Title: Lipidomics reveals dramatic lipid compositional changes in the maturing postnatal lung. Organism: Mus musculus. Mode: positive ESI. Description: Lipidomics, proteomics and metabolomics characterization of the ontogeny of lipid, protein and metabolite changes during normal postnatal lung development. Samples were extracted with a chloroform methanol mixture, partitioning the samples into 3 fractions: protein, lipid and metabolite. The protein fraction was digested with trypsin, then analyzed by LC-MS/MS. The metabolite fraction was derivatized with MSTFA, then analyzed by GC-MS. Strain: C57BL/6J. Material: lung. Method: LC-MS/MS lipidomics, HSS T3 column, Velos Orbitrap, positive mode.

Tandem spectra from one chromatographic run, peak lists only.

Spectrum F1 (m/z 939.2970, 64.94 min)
207.106 9
237.114 100
238.020 43
239.042 35
240.058 8
313.168 10
460.896 10
879.675 9
921.869 16
922.876 10

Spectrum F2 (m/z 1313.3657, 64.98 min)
340.966 8
342.015 8
355.010 22
356.119 15
430.184 16
538.161 10
1263.151 29
1264.199 100
1278.345 68
1296.089 19

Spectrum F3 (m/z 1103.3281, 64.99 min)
149.044 4
163.059 4
223.062 11
224.063 4
225.053 4
237.077 100
238.078 35
239.074 19
240.075 3
299.060 2

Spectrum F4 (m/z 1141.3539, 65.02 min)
498.173 24
569.280 17
815.740 100
960.107 17
964.329 30
995.871 23
1106.885 60
1110.408 23
1122.766 68
1124.091 17

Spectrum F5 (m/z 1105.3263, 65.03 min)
163.059 7
223.063 9
224.063 5
225.054 3
237.078 100
238.078 47
239.074 49
240.075 12
311.096 6
313.092 5

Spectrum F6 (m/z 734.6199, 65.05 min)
184.049 36
439.371 65
489.480 70
517.463 100
545.447 33
547.582 28
573.535 36
601.705 27
699.650 34
717.707 89

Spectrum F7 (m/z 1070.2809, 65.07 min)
237.012 100
280.950 18
311.022 22
341.010 11
355.080 25
371.152 11
429.025 11
445.149 11
459.213 12
744.885 15

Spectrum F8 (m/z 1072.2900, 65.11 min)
163.060 2
223.062 9
237.078 100
238.079 21
239.074 18
311.100 4
355.072 2

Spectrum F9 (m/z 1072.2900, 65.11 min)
237.022 100
238.066 36
239.111 21
267.031 12
311.055 25
355.081 24
357.153 14
371.070 11
429.069 10
1040.361 10

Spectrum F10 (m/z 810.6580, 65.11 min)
184.030 10
285.195 6
489.418 21
491.418 100
513.412 11
537.415 4
621.504 23
751.560 7
775.654 4
793.643 52

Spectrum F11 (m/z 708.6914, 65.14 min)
184.006 52
411.454 89
435.414 58
439.431 55
467.360 72
491.458 100
495.469 93
519.522 79
523.524 59
650.752 79

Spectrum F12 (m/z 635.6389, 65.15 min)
253.270 12
264.267 51
265.270 100
266.274 66
267.277 14
268.298 12
282.277 12
283.281 22
284.284 16
617.635 10
